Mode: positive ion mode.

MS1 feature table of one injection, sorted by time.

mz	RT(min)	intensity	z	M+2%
496.474	17.42	3.5e1	-	-
746.736	17.42	2.9e1	-	-
766.552	17.42	1.9e1	-	-
550.531	17.43	7.2e1	-	-
560.521	17.43	5.8e1	-	-
661.643	17.43	5.7e1	-	-
587.528	17.43	4.8e1	-	-
712.664	17.43	3.6e1	-	-
558.494	17.43	3.3e1	-	-
725.676	17.43	2.2e1	-	-
721.563	17.43	2.0e1	-	-
553.563	17.44	4.1e1	-	-
734.715	17.44	3.9e1	-	-
339.349	17.44	3.5e1	-	-
326.348	17.44	2.8e1	-	-
536.527	17.45	7.0e1	-	-
647.628	17.45	6.9e1	-	-
684.639	17.45	5.7e1	-	-
601.540	17.45	5.3e1	-	-
574.528	17.45	4.8e1	-	-
710.669	17.45	4.0e1	-	-
583.598	17.45	3.3e1	-	-
760.752	17.45	2.5e1	-	-
484.485	17.45	2.3e1	-	-
741.687	17.45	2.1e1	-	-
500.518	17.45	1.6e1	-	-
633.617	17.45	6.5e1	-	-
672.637	17.45	6.5e1	-	-
686.645	17.45	6.0e1	-	-
588.555	17.45	5.8e1	-	-
702.690	17.45	4.5e1	-	-
519.468	17.45	3.8e1	-	-
570.596	17.45	3.6e1	-	-
521.488	17.45	3.4e1	-	-
494.483	17.45	2.9e1	-	-
733.551	17.45	1.8e1	-	-
236.982	17.45	1.7e1	-	-
688.669	17.46	6.6e1	-	-
589.553	17.46	6.1e1	-	-
617.584	17.46	5.9e1	-	-
551.533	17.46	5.3e1	-	-
641.592	17.46	5.0e1	-	-
313.239	17.46	3.8e1	-	-
756.697	17.46	3.6e1	-	-
715.677	17.46	2.7e1	-	-
429.333	17.46	2.7e1	-	-
752.700	17.46	2.0e1	-	-
720.717	17.47	5.6e1	-	-
613.556	17.47	5.0e1	-	-
707.685	17.47	4.1e1	-	-
759.703	17.47	2.6e1	-	-
518.481	17.47	2.6e1	-	-
371.284	17.47	2.2e1	-	-
768.700	17.47	1.8e1	-	-
682.652	17.48	5.7e1	-	-
520.496	17.48	4.6e1	-	-
445.319	17.48	3.1e1	-	-
494.470	17.48	3.0e1	-	-
690.680	17.49	6.7e1	-	-
656.612	17.49	6.1e1	-	-
659.624	17.49	5.9e1	-	-
666.679	17.49	5.8e1	-	-
522.502	17.49	5.3e1	-	-
575.541	17.49	4.9e1	-	-
743.663	17.49	3.5e1	-	-
763.541	17.49	2.8e1	-	-
757.759	17.49	1.6e1	-	-
764.550	17.50	5.1e1	-	-
508.493	17.50	4.1e1	-	-
546.514	17.50	3.9e1	-	-
770.740	17.50	2.4e1	-	-
486.507	17.50	1.5e1	-	-
576.544	17.50	7.2e1	-	-
657.618	17.50	4.9e1	-	-
559.503	17.50	4.0e1	-	-
557.480	17.50	3.6e1	-	-
385.298	17.50	3.1e1	-	-
503.437	17.50	1.9e1	-	-
707.496	17.50	1.6e1	-	-
661.630	17.51	6.6e1	-	-
563.540	17.51	5.2e1	-	-
401.302	17.51	3.2e1	-	-
399.308	17.51	3.0e1	-	-
509.483	17.51	2.6e1	-	-
556.461	17.51	2.4e1	-	-
491.426	17.51	2.3e1	-	-
485.398	17.51	2.2e1	-	-
644.614	17.52	7.1e1	-	-
586.529	17.52	5.0e1	-	-
573.513	17.52	4.5e1	-	-
597.617	17.52	3.8e1	-	-
464.411	17.52	2.3e1	-	-
516.452	17.52	2.0e1	-	-
530.467	17.52	1.6e1	-	-
562.539	17.53	7.6e1	-	-
642.597	17.53	5.6e1	-	-
629.581	17.53	5.1e1	-	-
511.508	17.53	3.7e1	-	-
709.513	17.53	2.8e1	-	-
616.592	17.54	7.0e1	-	-
700.661	17.54	5.5e1	-	-
611.629	17.54	4.9e1	-	-
102.092	17.54	2.5e1	-	-
366.328	17.54	2.1e1	-	-
505.452	17.54	2.0e1	-	-
438.393	17.54	1.8e1	-	-
590.562	17.55	7.2e1	-	-
605.579	17.55	7.1e1	-	-
524.523	17.55	6.2e1	-	-
579.559	17.55	6.1e1	-	-
671.619	17.55	5.6e1	-	-
645.614	17.55	5.2e1	-	-
534.506	17.55	4.5e1	-	-
508.480	17.55	4.3e1	-	-
745.709	17.55	3.0e1	-	-
217.108	17.55	3.0e1	-	-
406.344	17.55	2.7e1	-	-
617.575	17.56	6.4e1	-	-
577.548	17.56	6.0e1	-	-
513.416	17.56	2.9e1	-	-
754.702	17.56	2.6e1	-	-
482.463	17.56	2.4e1	-	-
407.345	17.56	1.8e1	-	-
261.136	17.56	1.6e1	-	-
623.625	17.56	6.7e1	-	-
587.535	17.56	4.4e1	-	-
545.481	17.56	2.9e1	-	-
519.479	17.56	2.8e1	-	-
543.467	17.56	2.7e1	-	-
665.466	17.56	2.3e1	-	-
481.453	17.56	1.8e1	-	-
515.429	17.56	1.6e1	-	-
677.667	17.57	4.2e1	-	-
500.527	17.57	1.4e1	-	-
510.512	17.58	3.3e1	-	-
557.469	17.58	3.2e1	-	-
144.138	17.58	3.0e1	-	-
339.353	17.58	2.4e1	-	-
766.701	17.58	1.9e1	-	-
550.539	17.59	7.3e1	-	-
652.671	17.59	7.0e1	-	-
102.130	17.59	6.8e1	-	-
401.290	17.59	4.1e1	-	-
518.473	17.59	2.9e1	-	-
495.485	17.59	2.3e1	-	-
544.484	17.59	2.1e1	-	-
593.576	17.60	6.2e1	-	-
357.267	17.60	5.2e1	-	-
689.671	17.60	4.3e1	-	-
585.514	17.60	3.6e1	-	-
490.431	17.60	1.9e1	-	-
102.088	17.60	1.6e1	-	-
615.552	17.61	4.5e1	-	-
659.628	17.61	4.0e1	-	-
559.499	17.61	3.4e1	-	-
145.991	17.61	3.3e1	-	-
583.605	17.61	3.0e1	-	-
625.662	17.61	2.9e1	-	-
473.354	17.61	2.3e1	-	-
141.141	17.61	5.7e1	-	-
680.696	17.61	5.6e1	-	-
656.600	17.61	5.1e1	-	-
600.547	17.61	5.1e1	-	-
528.554	17.61	2.7e1	-	-
541.563	17.61	2.0e1	-	-
672.638	17.62	7.0e1	-	-
654.634	17.62	6.2e1	-	-
716.696	17.62	5.8e1	-	-
684.638	17.62	4.8e1	-	-
529.442	17.62	2.9e1	-	-
506.468	17.62	2.6e1	-	-
304.978	17.62	2.6e1	-	-
494.479	17.62	2.5e1	-	-
135.006	17.62	1.5e1	-	-
587.527	17.63	4.5e1	-	-
406.340	17.63	2.6e1	-	-
273.167	17.63	2.3e1	-	-
493.453	17.63	2.1e1	-	-
566.902	17.63	1.9e1	-	-
514.535	17.63	1.4e1	-	-
692.686	17.64	7.3e1	-	-
750.532	17.64	5.8e1	1	-
642.603	17.64	5.6e1	-	-
629.571	17.64	4.7e1	-	-
430.925	17.64	4.2e1	-	-
362.937	17.64	3.9e1	-	-
555.567	17.64	3.6e1	-	-
533.373	17.64	2.9e1	-	-
772.720	17.64	2.1e1	-	-
446.884	17.64	1.4e1	-	-
616.575	17.65	7.0e1	-	-
647.634	17.65	5.6e1	-	-
430.916	17.65	4.6e1	-	-
102.093	17.65	2.5e1	-	-
529.451	17.65	2.3e1	-	-
341.273	17.65	1.7e1	-	-
581.579	17.66	6.2e1	-	-
614.559	17.66	5.0e1	-	-
129.989	17.66	3.8e1	-	-
519.465	17.66	3.2e1	-	-
469.923	17.66	3.1e1	-	-
709.511	17.66	2.1e1	-	-
124.091	17.66	1.6e1	-	-
603.564	17.67	7.0e1	-	-
265.967	17.67	7.0e1	-	-
627.561	17.67	4.7e1	-	-
655.608	17.67	3.4e1	-	-
759.660	17.67	2.7e1	-	-
557.477	17.67	2.6e1	-	-
501.411	17.67	1.5e1	-	-
170.107	17.67	1.5e1	-	-
548.521	17.67	6.8e1	-	-
642.591	17.67	5.8e1	-	-
710.689	17.67	4.7e1	-	-
584.613	17.67	4.5e1	-	-
625.653	17.67	3.4e1	-	-
583.480	17.67	3.1e1	-	-
217.110	17.67	3.0e1	-	-
687.636	17.68	4.2e1	-	-
532.494	17.68	3.5e1	-	-
703.572	17.68	2.8e1	-	-
339.348	17.68	2.1e1	-	-
479.441	17.68	1.8e1	-	-
565.550	17.69	7.0e1	-	-
629.577	17.69	5.6e1	-	-
567.573	17.69	5.5e1	-	-
586.533	17.69	5.2e1	-	-
612.634	17.69	4.6e1	-	-
541.541	17.69	3.9e1	-	-
570.589	17.69	3.3e1	-	-
445.323	17.69	3.3e1	-	-
413.270	17.69	2.8e1	-	-
542.442	17.69	2.4e1	-	-
763.520	17.69	2.0e1	-	-
407.344	17.69	1.8e1	-	-
554.565	17.70	7.5e1	-	-
690.672	17.70	7.4e1	-	-
671.620	17.70	4.5e1	-	-
585.506	17.70	3.8e1	-	-
533.487	17.70	3.7e1	-	-
639.663	17.70	3.7e1	-	-
667.599	17.70	3.3e1	-	-
496.487	17.70	3.1e1	-	-
415.305	17.70	1.9e1	-	-
526.530	17.71	4.9e1	-	-
559.491	17.71	4.7e1	-	-
751.528	17.71	4.1e1	-	-
520.492	17.71	4.1e1	-	-
685.644	17.71	3.9e1	-	-
507.464	17.71	2.9e1	-	-
639.677	17.71	2.7e1	-	-
727.654	17.71	2.2e1	-	-
495.478	17.71	2.0e1	-	-
481.451	17.71	1.8e1	-	-
631.588	17.72	7.0e1	-	-
670.637	17.72	6.5e1	-	-
659.616	17.72	6.3e1	-	-
575.529	17.72	6.2e1	-	-
573.519	17.72	5.6e1	-	-
506.483	17.72	3.8e1	-	-
602.565	17.72	7.6e1	-	-
645.610	17.72	6.8e1	-	-
587.524	17.72	6.5e1	-	-
560.522	17.72	5.8e1	-	-
730.717	17.72	3.5e1	-	-
742.697	17.72	3.3e1	-	-
543.468	17.72	2.8e1	-	-
484.487	17.72	2.7e1	-	-
304.978	17.72	2.1e1	-	-
371.286	17.72	2.1e1	-	-
733.546	17.72	1.8e1	-	-
691.529	17.72	1.7e1	-	-
538.540	17.73	7.1e1	-	-
577.553	17.73	6.5e1	-	-
589.552	17.73	6.0e1	-	-
553.549	17.73	5.5e1	-	-
684.644	17.73	4.7e1	-	-
583.606	17.73	3.7e1	-	-
598.628	17.73	3.4e1	-	-
482.473	17.73	3.1e1	-	-
529.442	17.73	2.8e1	-	-
736.762	17.73	2.3e1	-	-
616.581	17.74	7.5e1	-	-
540.551	17.74	7.4e1	-	-
692.698	17.74	6.9e1	-	-
561.507	17.74	6.3e1	-	-
614.565	17.74	6.1e1	-	-
548.517	17.74	5.9e1	-	-
643.590	17.74	5.8e1	-	-
728.689	17.74	5.3e1	-	-
560.512	17.74	5.1e1	-	-
655.602	17.74	5.0e1	-	-
600.541	17.74	4.9e1	-	-
511.497	17.74	3.3e1	-	-
544.491	17.74	2.9e1	-	-
530.472	17.74	2.8e1	-	-
490.429	17.74	2.0e1	-	-
513.517	17.74	1.6e1	-	-
539.536	17.75	4.8e1	-	-
535.497	17.75	4.7e1	-	-
718.709	17.75	4.3e1	-	-
533.471	17.75	4.1e1	-	-
744.712	17.75	3.8e1	-	-
401.293	17.75	3.8e1	-	-
663.491	17.75	3.7e1	-	-
703.702	17.75	3.1e1	-	-
338.348	17.76	6.7e1	-	-
534.506	17.76	6.1e1	-	-
661.650	17.76	6.1e1	-	-
537.519	17.76	4.8e1	-	-
597.615	17.76	4.3e1	-	-
559.506	17.76	4.3e1	-	-
523.499	17.76	3.7e1	-	-
493.459	17.76	2.5e1	-	-
591.564	17.77	7.3e1	-	-
649.638	17.77	7.3e1	-	-
670.618	17.77	5.6e1	-	-
704.690	17.77	5.5e1	-	-
535.507	17.77	4.4e1	-	-
518.464	17.77	4.3e1	-	-
653.689	17.77	3.9e1	-	-
555.580	17.77	3.1e1	-	-
709.515	17.77	2.3e1	-	-
391.293	17.77	2.3e1	-	-
484.385	17.77	2.2e1	-	-
690.688	17.78	7.1e1	-	-
577.546	17.78	6.9e1	-	-
593.587	17.78	6.8e1	-	-
651.652	17.78	6.1e1	-	-
572.509	17.78	5.0e1	-	-
512.521	17.78	4.6e1	-	-
129.992	17.78	3.0e1	-	-
498.506	17.78	2.9e1	-	-
588.547	17.78	6.2e1	-	-
628.576	17.78	5.9e1	-	-
521.479	17.78	4.4e1	-	-
545.487	17.78	4.0e1	-	-
217.103	17.78	2.6e1	-	-
574.532	17.79	5.8e1	-	-
190.983	17.82	6.7e1	-	-
373.810	17.82	4.4e1	-	-
566.725	17.82	3.1e1	-	-
271.893	17.83	6.0e1	-	-
462.832	17.83	4.9e1	-	-
165.986	17.83	6.6e1	-	-
240.897	17.83	3.2e1	-	-
556.682	17.83	2.0e1	-	-
169.982	17.84	6.6e1	-	-
158.004	17.84	4.0e1	-	-
508.727	17.84	1.8e1	-	-
117.936	17.85	2.0e1	-	-
256.910	17.86	5.5e1	-	-
124.961	17.86	3.2e1	-	-
185.985	17.87	2.3e1	-	-
155.976	17.87	2.1e1	-	-
195.994	17.87	1.7e1	-	-
313.819	17.88	5.8e1	-	-
126.968	17.88	3.2e1	-	-
214.896	17.88	2.4e1	-	-
254.917	17.89	6.4e1	-	-
255.928	17.89	1.7e1	-	-
174.957	17.89	5.4e1	-	-
314.825	17.89	3.2e1	-	-
294.867	17.91	3.2e1	-	-
127.967	17.91	2.1e1	-	-
199.987	17.92	3.9e1	-	-
160.967	17.92	2.0e1	-	-
185.989	17.94	2.5e1	-	-
171.994	17.94	6.0e1	-	-
155.998	17.94	3.5e1	-	-
125.969	17.94	1.9e1	-	-
187.955	17.94	1.4e1	-	-
270.892	17.95	3.3e1	-	-
453.790	17.96	7.1e1	1	-
137.987	17.96	3.4e1	-	-
158.010	17.96	1.9e1	-	-
130.012	17.96	1.6e1	-	-
147.971	17.97	7.6e1	-	-
112.961	17.97	7.2e1	-	-
110.522	17.97	4.8e1	-	-
146.982	17.98	3.0e1	-	-
171.997	17.99	6.0e1	-	-
304.895	17.99	4.4e1	-	-
494.818	17.99	3.8e1	-	-
512.824	17.99	3.4e1	-	-
126.962	17.99	2.8e1	-	-
144.985	17.99	2.5e1	-	-
244.880	17.99	2.5e1	-	-
318.799	17.99	2.3e1	-	-
259.893	18.00	5.5e1	-	-
117.940	18.00	3.6e1	-	-
140.965	18.00	2.9e1	-	-
185.921	18.00	1.8e1	-	-
263.873	18.00	3.8e1	-	-
262.866	18.00	3.0e1	-	-
247.873	18.00	1.6e1	-	-
109.022	18.02	2.1e1	-	-
138.994	18.02	2.0e1	-	-
142.965	18.03	6.8e1	-	-
136.462	18.04	1.9e1	-	-
